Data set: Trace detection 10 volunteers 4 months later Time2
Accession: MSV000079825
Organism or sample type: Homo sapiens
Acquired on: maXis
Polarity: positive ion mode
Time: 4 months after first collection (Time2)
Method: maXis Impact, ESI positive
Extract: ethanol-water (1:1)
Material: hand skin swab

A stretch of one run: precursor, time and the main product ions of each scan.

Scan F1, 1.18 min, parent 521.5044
145.976  28.8, 164.077  35.6, 166.023  38.1, 181.071  40.0, 184.989  32.5, 188.079  38.7, 203.023  35.0, 228.114  29.4, 269.020  45.0, 297.897  33.7, 299.938  35.0, 305.085  28.8, 337.114  35.0, 363.140  36.3, 373.033  30.6, 407.208  34.4, 442.478  29.4, 489.511  35.6, 498.501  34.4, 498.996  100.0, 507.503  30.0, 509.670  33.7

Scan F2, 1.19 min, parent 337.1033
106.049  11.4, 139.053  12.6, 191.025  16.0, 193.032  13.9, 199.068  11.4, 204.069  14.8, 205.100  14.5, 209.072  12.0, 213.094  16.3, 223.092  34.0, 224.125  13.9, 239.088  13.5, 240.111  22.3, 247.159  10.8, 255.072  19.3, 261.121  12.6, 267.016  16.6, 273.080  16.6, 274.968  13.0, 276.038  10.8, 317.082  18.1, 337.105  100.0

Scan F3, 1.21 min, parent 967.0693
199.088  24.2, 469.004  24.2, 509.962  23.7, 522.896  34.7, 565.969  30.0, 584.992  29.5, 620.952  25.3, 676.091  25.8, 677.567  32.1, 677.950  27.9, 701.538  24.7, 703.337  32.1, 715.337  26.3, 726.199  26.3, 758.965  26.3, 761.401  23.7, 817.444  29.0, 897.108  23.7, 922.015  100.0, 922.397  33.2, 923.017  33.7, 961.974  24.7

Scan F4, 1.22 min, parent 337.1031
105.035  18.4, 151.960  19.1, 164.033  23.0, 169.055  24.6, 188.068  20.7, 191.027  64.1, 193.052  24.2, 193.968  24.2, 207.071  19.9, 221.125  18.8, 224.104  21.5, 225.124  28.9, 234.095  25.8, 250.065  21.1, 251.246  20.7, 266.110  22.7, 275.037  18.8, 281.000  19.1, 312.059  21.1, 317.086  21.9, 320.146  18.0, 337.103  100.0

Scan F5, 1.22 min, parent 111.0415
79.016  100.0, 83.046  45.9, 87.002  10.6, 88.020  23.5, 97.009  25.9, 99.013  67.0, 108.971  48.2, 109.017  65.9

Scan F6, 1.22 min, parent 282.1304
109.991  40.6, 112.049  42.3, 113.138  49.6, 133.091  59.5, 136.077  63.1, 139.109  50.4, 166.079  68.5, 169.046  100.0, 169.961  45.9, 194.104  64.0, 207.074  58.5, 225.028  55.9, 233.046  55.9, 234.955  41.4, 237.886  45.0, 239.162  45.9, 243.012  53.2, 262.019  58.5, 265.024  60.4, 265.140  94.6, 265.250  57.7, 266.162  53.2

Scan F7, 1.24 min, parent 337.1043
129.131  53.4, 147.067  55.9, 165.006  54.2, 179.017  49.1, 185.015  46.6, 188.071  41.5, 191.030  44.9, 192.041  41.5, 201.055  45.8, 202.064  38.1, 207.105  39.0, 223.062  53.4, 225.114  55.9, 226.110  45.8, 245.114  43.2, 253.079  40.7, 257.247  38.1, 257.975  47.5, 261.092  61.9, 298.100  44.9, 331.224  55.9, 337.102  100.0

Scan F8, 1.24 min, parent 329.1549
169.047  22.2, 179.068  19.9, 181.049  24.0, 181.086  17.2, 182.945  43.9, 183.099  100.0, 185.019  29.9, 199.056  22.2, 203.025  47.5, 206.084  23.1, 212.101  19.0, 225.049  17.2, 242.150  17.7, 255.262  21.3, 286.299  29.0, 287.894  19.9, 293.162  18.6, 304.296  16.7, 307.219  29.9, 312.161  19.5, 315.196  20.4, 327.157  26.2

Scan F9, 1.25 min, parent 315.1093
111.962  23.8, 127.090  21.7, 149.058  43.8, 157.084  47.2, 169.044  100.0, 178.060  21.3, 181.039  28.5, 183.099  40.8, 185.086  25.5, 190.956  26.8, 197.086  22.1, 205.059  18.7, 212.101  21.3, 229.951  20.4, 231.054  29.4, 246.990  23.8, 272.935  20.0, 275.050  21.7, 292.958  24.7, 297.162  26.8, 313.182  24.7, 313.206  19.2

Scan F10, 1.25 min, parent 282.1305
97.056  28.2, 112.046  31.1, 120.083  23.4, 131.001  19.6, 136.069  25.8, 147.980  24.9, 151.948  23.0, 153.162  35.9, 169.048  100.0, 198.025  31.6, 203.024  26.3, 209.034  28.7, 209.074  24.9, 209.115  22.5, 213.181  23.9, 221.084  27.3, 223.169  19.6, 229.019  23.0, 242.206  28.7, 245.042  23.0, 247.243  29.7, 263.067  23.0

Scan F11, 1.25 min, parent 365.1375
117.099  53.7, 181.087  54.6, 183.097  44.4, 185.110  50.9, 205.096  77.8, 209.074  50.0, 221.116  48.1, 233.079  47.2, 235.012  57.4, 239.130  65.7, 245.064  65.7, 249.121  49.1, 267.045  47.2, 277.064  51.9, 303.113  44.4, 331.083  54.6, 335.049  52.8, 335.122  55.6, 344.026  46.3, 346.089  43.5, 358.874  50.0, 365.140  100.0

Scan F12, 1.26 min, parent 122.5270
79.019  56.1, 80.993  48.8, 82.026  69.5, 84.961  50.0, 88.022  81.7, 91.895  26.8, 97.028  100.0, 97.988  57.3, 100.032  80.5, 105.029  57.3, 105.074  72.0, 110.081  68.3, 111.040  15.9

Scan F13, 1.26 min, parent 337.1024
161.002  23.4, 173.024  26.9, 183.101  30.5, 185.002  30.5, 191.027  82.8, 203.016  27.9, 209.049  22.3, 225.013  28.4, 225.108  26.9, 226.101  26.4, 227.060  31.0, 231.084  25.9, 253.177  25.9, 268.061  39.1, 270.010  23.9, 289.070  23.4, 299.001  28.4, 308.148  27.9, 314.137  28.4, 317.149  25.9, 318.963  22.3, 337.104  100.0

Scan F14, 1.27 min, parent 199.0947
111.082  24.3, 128.954  37.0, 130.014  31.2, 130.967  29.5, 131.001  20.2, 135.085  37.0, 136.042  37.6, 153.091  23.1, 155.070  46.2, 165.050  33.5, 170.013  37.0, 173.081  23.1, 176.174  17.3, 177.028  29.5, 177.060  45.7, 178.052  32.4, 178.124  30.6, 179.983  30.1, 181.082  22.5, 192.046  34.1, 197.085  19.1, 199.091  100.0

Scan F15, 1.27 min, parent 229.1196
118.081  26.2, 135.078  26.7, 135.944  33.2, 138.094  31.0, 141.102  27.3, 147.081  27.3, 157.014  30.0, 158.965  30.0, 165.057  27.8, 169.046  37.4, 169.088  56.7, 178.039  28.3, 181.106  34.8, 184.915  36.9, 187.062  33.7, 193.134  32.6, 210.158  32.1, 211.109  31.0, 217.145  34.2, 221.028  27.3, 225.022  26.7, 229.120  100.0

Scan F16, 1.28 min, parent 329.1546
133.094  40.7, 149.060  41.5, 152.110  36.5, 167.006  39.0, 169.043  65.2, 170.044  50.0, 182.077  39.8, 183.069  50.0, 183.098  100.0, 197.043  36.5, 215.080  50.8, 221.034  57.6, 225.130  48.3, 239.232  39.8, 273.132  42.4, 275.050  55.9, 281.023  61.9, 283.152  39.8, 293.148  50.0, 304.019  42.4, 306.042  44.1, 307.101  43.2

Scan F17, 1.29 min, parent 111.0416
79.015  44.4, 82.062  50.8, 83.051  50.0, 87.004  38.1, 88.023  100.0, 90.009  53.2, 97.009  86.5, 97.027  50.8, 98.962  38.9, 99.013  56.3, 100.011  98.4, 100.036  52.4, 100.901  18.2, 102.030  45.2, 106.023  42.1, 109.012  59.5

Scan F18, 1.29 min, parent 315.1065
113.062  20.1, 136.068  15.1, 149.060  37.5, 153.057  13.5, 157.086  20.7, 168.982  18.1, 169.048  100.0, 170.055  27.0, 175.080  15.8, 182.125  15.8, 183.098  28.6, 205.062  12.8, 216.123  17.4, 237.113  16.1, 239.131  14.8, 242.835  14.5, 243.133  21.7, 257.250  16.1, 275.037  20.4, 286.983  13.5, 287.115  18.4, 289.968  21.1

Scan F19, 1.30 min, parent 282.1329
84.961  41.5, 136.071  92.4, 150.065  55.9, 162.059  57.6, 165.093  48.3, 169.047  100.0, 177.111  39.8, 180.988  49.1, 185.016  45.8, 192.115  44.9, 198.022  43.2, 207.214  47.5, 210.095  70.4, 230.138  45.8, 237.031  50.8, 239.057  44.9, 239.159  48.3, 243.049  47.5, 248.096  50.0, 259.006  54.2, 260.006  44.9, 264.250  42.4

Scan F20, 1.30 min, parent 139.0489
93.040  58.6, 104.022  100.0, 115.974  22.8, 127.052  68.6

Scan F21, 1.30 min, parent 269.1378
84.083  39.3, 95.086  46.7, 130.076  32.6, 136.067  33.3, 138.989  34.1, 140.005  31.1, 154.963  37.0, 155.066  33.3, 157.083  100.0, 185.008  37.8, 185.029  32.6, 186.989  32.6, 188.076  41.5, 198.956  33.3, 209.084  43.0, 210.121  45.2, 223.027  35.5, 223.131  37.0, 225.043  43.7, 241.915  38.5, 246.059  49.6, 248.017  32.6

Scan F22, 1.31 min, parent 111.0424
79.015  73.3, 82.021  34.4, 83.048  100.0, 83.104  17.2, 87.000  31.1, 88.007  28.3, 88.022  77.8, 88.073  7.2, 96.012  43.3, 97.028  52.8, 100.012  39.5, 101.015  26.1, 105.022  45.0, 111.042  32.8

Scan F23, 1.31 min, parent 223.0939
97.968  19.0, 113.098  20.5, 140.111  26.4, 141.973  24.0, 142.033  28.7, 152.061  24.0, 158.053  23.6, 159.968  19.4, 169.024  19.8, 179.081  22.1, 180.066  19.4, 181.076  27.1, 182.985  26.7, 183.098  20.9, 200.058  30.2, 200.965  24.0, 201.089  27.1, 204.060  21.7, 205.085  34.1, 206.121  20.5, 212.044  20.5, 223.096  100.0

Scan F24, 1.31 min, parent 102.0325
79.018  38.7, 80.030  4.9, 81.994  4.6, 88.023  100.0, 91.030  13.8, 97.027  67.2, 100.030  17.4, 100.073  4.3

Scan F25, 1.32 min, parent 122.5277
79.022  68.8, 82.025  76.6, 88.021  79.2, 100.034  100.0, 102.014  55.9, 104.010  77.9, 106.010  68.8, 107.074  58.4, 111.034  55.9, 114.023  29.9, 115.999  74.0, 120.029  100.0

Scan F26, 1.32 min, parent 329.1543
93.075  14.4, 125.077  20.6, 157.087  18.3, 169.046  45.1, 170.058  17.7, 171.061  17.3, 173.042  15.7, 183.058  16.0, 183.099  100.0, 184.099  20.3, 192.107  24.2, 193.032  22.2, 194.054  29.1, 199.068  18.3, 203.023  15.0, 241.083  15.0, 243.068  16.7, 259.048  16.0, 268.267  17.0, 284.061  18.0, 305.050  17.3, 313.200  19.0

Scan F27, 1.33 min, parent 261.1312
83.017  28.3, 105.086  27.8, 109.065  27.3, 112.087  26.7, 114.091  26.2, 130.885  31.5, 152.054  34.8, 159.088  26.7, 178.039  29.4, 183.100  39.0, 187.141  32.6, 197.049  28.3, 199.116  28.3, 204.103  27.3, 215.130  38.5, 220.998  33.2, 225.073  27.3, 230.135  28.3, 237.068  34.8, 243.127  36.9, 244.003  32.6, 261.131  100.0

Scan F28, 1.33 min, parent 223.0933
85.027  24.0, 104.058  23.2, 120.082  23.6, 121.080  18.9, 123.924  15.9, 139.116  25.3, 143.104  17.6, 165.050  20.6, 167.109  18.9, 169.021  26.6, 180.988  23.6, 183.959  15.9, 186.013  18.0, 189.975  18.0, 191.135  31.3, 192.049  22.7, 198.956  25.8, 202.047  24.5, 204.966  21.9, 207.131  31.3, 207.151  27.9, 223.093  100.0

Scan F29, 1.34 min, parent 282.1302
129.090  27.9, 136.070  29.0, 164.039  32.3, 167.068  27.9, 169.046  100.0, 170.045  35.5, 170.993  29.5, 171.050  27.9, 197.012  26.2, 203.109  28.4, 223.053  37.2, 225.067  26.2, 227.123  26.2, 229.125  30.1, 236.994  22.9, 242.014  25.7, 243.003  32.3, 243.229  24.0, 248.243  28.4, 261.052  25.7, 263.109  22.4, 273.044  32.8

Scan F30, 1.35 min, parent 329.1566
157.084  22.6, 161.052  18.5, 169.045  36.9, 181.073  17.8, 181.093  15.7, 183.050  16.7, 183.099  100.0, 184.107  16.4, 185.043  17.8, 203.020  38.3, 208.072  23.0, 209.086  18.8, 221.036  17.8, 225.002  16.4, 260.038  19.9, 268.153  15.3, 269.164  15.3, 287.078  16.0, 293.222  17.1, 302.923  15.7, 304.172  18.1, 313.940  16.7
